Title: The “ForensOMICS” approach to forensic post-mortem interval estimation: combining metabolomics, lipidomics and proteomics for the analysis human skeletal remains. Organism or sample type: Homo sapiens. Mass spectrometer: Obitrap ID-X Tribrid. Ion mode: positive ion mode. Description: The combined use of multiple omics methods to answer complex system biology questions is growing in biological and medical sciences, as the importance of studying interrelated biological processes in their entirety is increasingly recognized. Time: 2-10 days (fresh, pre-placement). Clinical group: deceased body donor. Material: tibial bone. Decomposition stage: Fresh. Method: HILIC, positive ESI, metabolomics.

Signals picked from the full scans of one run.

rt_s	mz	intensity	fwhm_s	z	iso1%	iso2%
169	164.092	1.2e5	3	-	-	-
169	197.091	7.4e4	5	-	-	-
169	169.097	5.7e4	4	-	-	-
169	350.326	4.9e4	3	-	-	-
169	425.310	4.9e4	61	-	-	-
169	443.339	4.9e4	12	-	-	-
169	707.943	4.7e4	3	-	-	-
169	103.955	4.3e4	21	-	-	-
169	553.299	4.3e4	3	-	-	-
170	297.153	4.2e4	4	-	-	-
171	410.170	5.2e4	5	-	-	-
171	242.149	4.8e4	6	-	-	-
171	135.055	4.4e4	3	-	-	-
171	210.123	7.9e4	6	-	-	-
172	228.133	3.3e5	5	-	-	-
172	250.115	1.5e5	3	-	-	-
172	341.243	7.7e4	6	-	-	-
172	224.100	5.1e4	6	-	-	-
172	198.148	5.1e4	3	-	-	-
172	280.126	4.6e4	3	-	-	-
172	597.325	4.3e4	4	-	-	-
172	608.383	3.1e5	8	-	-	-
172	563.401	2.6e5	2	-	-	-
172	710.948	2.5e5	6	-	-	-
172	799.554	2.3e5	2	2	77	-
172	792.560	2.2e5	5	-	-	-
172	533.716	1.8e5	12	-	-	-
172	592.417	1.7e5	2	-	-	-
172	721.505	1.7e5	9	1	54	-
172	553.687	1.6e5	5	-	-	-
172	507.243	1.6e5	3	-	-	-
172	622.102	1.5e5	4	-	-	-
172	423.274	1.4e5	4	-	-	-
172	349.183	1.4e5	6	-	-	-
172	487.974	1.4e5	6	3	89	-
172	389.257	1.4e5	3	-	-	-
172	517.323	1.3e5	3	3	70	-
172	284.159	1.3e5	4	-	-	-
172	558.415	1.3e5	5	-	-	-
172	502.649	1.1e5	4	3	76	-
172	437.234	1.1e5	3	-	-	-
172	813.681	1.1e5	7	-	-	-
172	923.635	1.1e5	7	-	-	-
172	755.946	1.0e5	3	-	-	-
172	612.759	9.9e4	4	-	-	-
172	651.455	9.8e4	4	-	-	-
172	795.995	9.7e4	3	-	-	-
172	332.330	9.5e4	3	-	-	-
172	554.391	9.2e4	3	-	-	-
172	305.156	9.0e4	6	-	-	-
172	323.168	8.9e4	6	-	-	-
172	729.589	8.7e4	9	-	-	-
172	713.007	8.7e4	2	-	-	-
172	183.112	8.3e4	5	-	-	-
172	496.419	8.2e4	5	-	-	-
172	481.260	7.3e4	8	-	-	-
172	575.311	7.2e4	3	-	-	-
172	880.613	7.1e4	3	-	-	-
172	350.232	6.6e4	4	-	-	-
172	466.292	6.5e4	6	-	-	-
172	892.538	6.5e4	4	-	-	-
172	799.500	6.4e4	3	-	-	-
172	711.921	6.1e4	6	-	-	-
172	668.981	6.0e4	4	-	-	-
172	372.223	5.7e4	6	-	-	-
172	531.999	5.7e4	2	-	-	-
172	298.185	5.3e4	20	-	-	-
172	666.128	5.2e4	6	-	-	-
172	408.368	5.1e4	5	-	-	-
172	369.176	5.0e4	3	-	-	-
172	716.434	4.9e4	7	-	-	-
172	134.071	4.8e4	7	-	-	-
172	760.461	4.8e4	3	-	-	-
172	327.380	4.7e4	17	-	-	-
172	198.123	4.6e4	4	-	-	-
172	469.861	4.6e4	6	-	-	-
172	139.987	4.5e4	18	-	-	-
172	690.995	4.3e4	10	-	-	-
172	532.663	4.2e4	4	-	-	-
172	258.144	4.1e4	2	-	-	-
173	811.667	4.0e4	5	-	-	-
173	295.226	4.0e4	18	-	-	-
174	798.999	3.1e5	4	-	-	-
174	843.025	2.9e5	4	-	-	-
174	276.154	1.3e5	3	-	-	-
174	740.462	1.2e5	8	-	-	-
174	638.971	1.2e5	4	-	-	-
174	532.333	1.2e5	4	-	-	-
174	174.112	9.2e4	4	-	-	-
174	822.572	8.7e4	3	-	-	-
174	184.107	8.4e4	7	-	-	-
174	814.685	7.9e4	5	-	-	-
174	804.486	6.6e4	11	-	-	-
174	494.986	6.4e4	6	-	-	-
174	828.513	6.2e4	6	-	-	-
174	116.070	5.9e4	14	-	-	-
174	946.148	5.7e4	14	-	-	-
174	172.096	5.6e4	4	-	-	-
174	342.212	5.4e4	4	-	-	-
174	130.163	5.0e4	6	-	-	-
174	697.439	4.9e4	9	-	-	-
174	423.776	4.8e4	8	-	-	-
174	187.126	4.6e4	19	-	-	-
174	818.009	4.4e4	4	-	-	-
174	965.714	4.4e4	6	-	-	-
174	777.959	4.0e4	5	-	-	-
174	199.071	1.4e5	3	-	-	-
174	173.459	1.2e5	17	-	-	-
174	142.049	9.9e4	4	-	-	-
174	114.054	8.9e4	3	-	-	-
174	269.053	7.5e4	4	-	-	-
174	219.173	5.1e4	7	-	-	-
175	399.357	2.5e5	3	1	25	-
175	130.086	7.0e4	2	-	-	-
175	705.588	5.6e4	3	-	-	-
176	568.028	2.6e5	4	-	-	-
176	173.462	2.1e5	8	-	-	-
176	127.050	1.9e5	3	-	-	-
176	282.278	1.7e5	3	-	-	-
176	303.202	1.5e5	4	-	-	-
176	139.122	1.2e5	6	-	-	-
176	110.060	7.8e4	4	-	-	-
176	269.073	5.8e4	2	-	-	-
176	401.763	5.8e4	4	-	-	-
176	789.610	4.6e4	3	-	-	-
176	519.041	3.9e4	3	-	-	-
176	886.550	2.8e5	5	-	-	-
176	300.289	2.1e5	3	1	23	-
176	293.157	8.3e4	5	-	-	-
176	120.055	4.6e4	3	-	-	-
177	118.086	1.7e5	7	-	-	-
177	328.186	1.1e5	4	-	-	-
177	308.157	9.7e4	4	-	-	-
177	350.168	9.2e4	3	-	-	-
177	384.236	8.0e4	3	-	-	-
177	324.152	7.5e4	3	-	-	-
177	206.164	7.5e4	3	-	-	-
177	220.117	5.8e4	3	-	-	-
177	600.380	5.4e4	4	-	-	-
177	171.112	5.2e4	3	-	-	-
177	815.075	4.4e4	14	-	-	-
177	710.948	4.4e4	3	-	-	-
177	211.107	4.3e4	9	-	-	-
177	166.086	6.5e4	3	-	-	-
178	907.560	3.5e5	6	2	89	-
178	155.081	2.5e5	3	-	-	-
178	286.139	1.9e5	4	-	-	-
178	160.096	1.7e5	4	-	-	-
178	343.160	1.6e5	4	-	-	-
178	365.142	1.6e5	3	-	-	-
178	308.121	1.1e5	3	-	-	-
178	973.599	1.1e5	7	2	70	-
178	362.253	1.1e5	4	-	-	-
178	887.052	1.0e5	6	-	-	-
178	254.113	9.1e4	4	-	-	-
178	286.175	9.0e4	5	-	-	-
178	344.192	8.9e4	3	-	-	-
178	393.209	8.8e4	8	-	-	-
178	130.162	6.7e4	8	-	-	-
178	388.219	6.7e4	3	-	-	-
178	401.214	6.2e4	3	-	-	-
178	205.055	5.1e4	3	-	-	-
178	345.231	4.2e4	10	-	-	-
178	183.076	4.0e4	5	-	-	-
178	655.078	2.6e5	8	3	109	-
178	929.574	2.3e5	5	2	105	-
178	951.587	1.6e5	7	2	100	-
178	401.238	4.0e4	6	-	-	-
179	731.603	5.8e4	4	-	-	-
179	421.168	4.5e4	2	-	-	-
179	267.131	3.0e5	4	-	-	-
179	300.154	7.9e4	4	-	-	-
180	494.810	2.6e5	13	1	18	-
180	471.794	1.5e5	12	-	-	-
180	214.118	1.0e5	4	-	-	-
180	453.784	7.1e4	11	-	-	-
180	492.815	5.8e4	6	-	-	-
180	264.131	4.6e4	2	-	-	-
180	512.820	4.4e4	8	-	-	-
181	669.753	1.9e5	8	3	120	-
181	225.122	1.2e5	5	-	-	-
181	242.149	9.5e4	4	-	-	-
181	197.128	8.7e4	5	-	-	-
181	410.787	5.9e4	5	-	-	-
181	506.316	5.1e4	5	-	-	-
181	521.771	4.0e4	5	-	-	-
181	166.097	9.8e4	4	-	-	-
181	134.071	9.6e4	4	-	-	-
181	379.194	9.6e4	5	-	-	-
181	418.264	6.7e4	5	-	-	-
181	462.290	6.5e4	4	-	-	-
181	995.614	4.8e4	8	-	-	-
182	684.428	1.2e5	7	3	83	-
182	517.830	7.2e4	4	-	-	-
182	184.985	6.6e4	14	-	-	-
182	374.238	5.6e4	7	-	-	-
182	146.094	5.5e4	3	-	-	-
182	423.219	5.1e4	5	-	-	-
182	837.088	4.2e4	4	-	-	-
182	569.068	4.1e4	11	-	-	-
